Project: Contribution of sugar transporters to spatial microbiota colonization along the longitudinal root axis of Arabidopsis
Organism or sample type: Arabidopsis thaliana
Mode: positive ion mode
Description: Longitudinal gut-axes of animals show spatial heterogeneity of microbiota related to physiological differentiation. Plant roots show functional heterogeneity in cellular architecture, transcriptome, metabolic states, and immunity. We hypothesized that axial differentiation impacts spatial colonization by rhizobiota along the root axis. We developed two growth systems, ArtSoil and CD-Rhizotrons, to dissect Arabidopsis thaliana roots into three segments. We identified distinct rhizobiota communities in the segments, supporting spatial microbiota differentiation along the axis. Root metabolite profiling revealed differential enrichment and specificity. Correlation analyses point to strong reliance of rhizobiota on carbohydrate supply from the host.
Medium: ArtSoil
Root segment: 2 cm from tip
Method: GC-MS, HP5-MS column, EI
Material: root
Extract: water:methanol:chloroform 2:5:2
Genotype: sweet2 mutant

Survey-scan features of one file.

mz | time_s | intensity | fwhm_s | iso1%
219.1 | 966 | 1.3e4 | 5 | -
133.0 | 966 | 1.1e4 | 8 | -
305.1 | 966 | 8.3e3 | 4 | -
206.1 | 966 | 7.8e3 | 4 | -
331.1 | 966 | 7.3e3 | 3 | -
229.1 | 966 | 6.4e3 | 3 | -
231.1 | 966 | 6.0e3 | 2 | -
143.0 | 966 | 4.8e3 | 4 | -
203.1 | 966 | 4.6e3 | 2 | -
332.1 | 966 | 3.8e3 | 2 | -
145.0 | 966 | 2.9e3 | 4 | -
177.0 | 966 | 2.2e3 | 3 | -
451.2 | 966 | 2.1e3 | 2 | 49
81.0 | 966 | 1.9e3 | 12 | -
317.1 | 966 | 1.8e3 | 4 | -
453.1 | 966 | 1.6e3 | 3 | -
191.1 | 966 | 1.4e4 | 3 | 24
245.1 | 966 | 4.1e3 | 2 | -
241.0 | 966 | 1.6e3 | 2 | -
89.0 | 966 | 2.8e3 | 6 | -
83.0 | 968 | 2.0e3 | 4 | -
85.0 | 968 | 7.0e3 | 2 | -
98.0 | 968 | 1.7e3 | 6 | -
110.0 | 968 | 1.6e3 | 5 | -
289.0 | 969 | 2.1e3 | 2 | 29
288.0 | 969 | 1.7e3 | 2 | -
327.2 | 970 | 1.9e3 | 2 | -
245.0 | 973 | 1.8e3 | 3 | -
441.2 | 974 | 4.7e3 | 2 | 35
157.0 | 974 | 2.5e3 | 3 | -
143.0 | 974 | 5.2e3 | 2 | -
190.1 | 974 | 4.4e3 | 2 | -
161.0 | 974 | 4.2e3 | 2 | -
456.2 | 974 | 3.4e3 | 2 | 44
203.1 | 974 | 3.4e3 | 2 | -
135.0 | 974 | 2.9e3 | 4 | -
215.0 | 974 | 2.7e3 | 2 | -
205.1 | 975 | 1.4e4 | 2 | -
291.1 | 975 | 1.3e4 | 2 | -
393.2 | 975 | 9.8e3 | 2 | 40
